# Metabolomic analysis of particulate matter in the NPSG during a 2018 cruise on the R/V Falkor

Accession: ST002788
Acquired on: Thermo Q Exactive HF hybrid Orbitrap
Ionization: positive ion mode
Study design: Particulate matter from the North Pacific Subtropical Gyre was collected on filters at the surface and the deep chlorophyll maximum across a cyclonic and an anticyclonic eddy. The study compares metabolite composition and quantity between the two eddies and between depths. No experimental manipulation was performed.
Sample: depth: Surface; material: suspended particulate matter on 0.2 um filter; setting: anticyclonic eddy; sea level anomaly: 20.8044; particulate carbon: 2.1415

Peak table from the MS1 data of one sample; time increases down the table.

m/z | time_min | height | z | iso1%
174.946 | 19.37 | 9.7e4 | - | -
376.878 | 19.37 | 9.1e4 | - | -
133.101 | 19.37 | 6.6e4 | - | -
172.133 | 19.37 | 6.3e4 | - | -
385.183 | 19.37 | 5.3e4 | - | -
350.899 | 19.39 | 3.1e5 | 1 | 34
326.884 | 19.39 | 1.1e5 | - | -
288.924 | 19.39 | 8.0e4 | - | -
138.983 | 19.39 | 5.7e4 | - | -
297.131 | 19.39 | 5.6e4 | - | -
237.110 | 19.39 | 5.4e4 | - | -
82.945 | 19.39 | 4.7e4 | - | -
402.870 | 19.40 | 1.1e5 | - | -
300.905 | 19.40 | 9.0e4 | - | -
366.876 | 19.40 | 7.7e4 | - | -
219.956 | 19.40 | 4.5e4 | - | -
227.089 | 19.40 | 4.0e4 | - | -
148.967 | 19.42 | 1.0e5 | - | -
269.136 | 19.42 | 8.5e4 | - | -
416.871 | 19.43 | 2.7e5 | 1 | 37
253.917 | 19.43 | 1.0e5 | - | -
285.131 | 19.43 | 1.0e5 | - | -
271.115 | 19.43 | 9.9e4 | - | -
120.941 | 19.43 | 7.9e4 | - | -
60.056 | 19.43 | 5.3e4 | - | -
242.914 | 19.45 | 2.9e5 | - | -
160.965 | 19.45 | 2.5e5 | - | -
313.996 | 19.45 | 8.6e4 | - | -
392.855 | 19.45 | 8.5e4 | - | -
483.844 | 19.45 | 6.8e4 | - | -
128.817 | 19.45 | 6.2e4 | - | -
352.876 | 19.46 | 1.3e5 | - | -
352.896 | 19.46 | 1.1e5 | - | -
101.071 | 19.46 | 6.9e4 | - | -
231.116 | 19.48 | 1.5e5 | - | -
83.536 | 19.49 | 1.1e5 | - | -
129.063 | 19.49 | 8.6e4 | - | -
113.071 | 19.49 | 7.4e4 | - | -
522.836 | 19.49 | 5.3e4 | - | -
294.952 | 19.51 | 2.2e5 | - | -
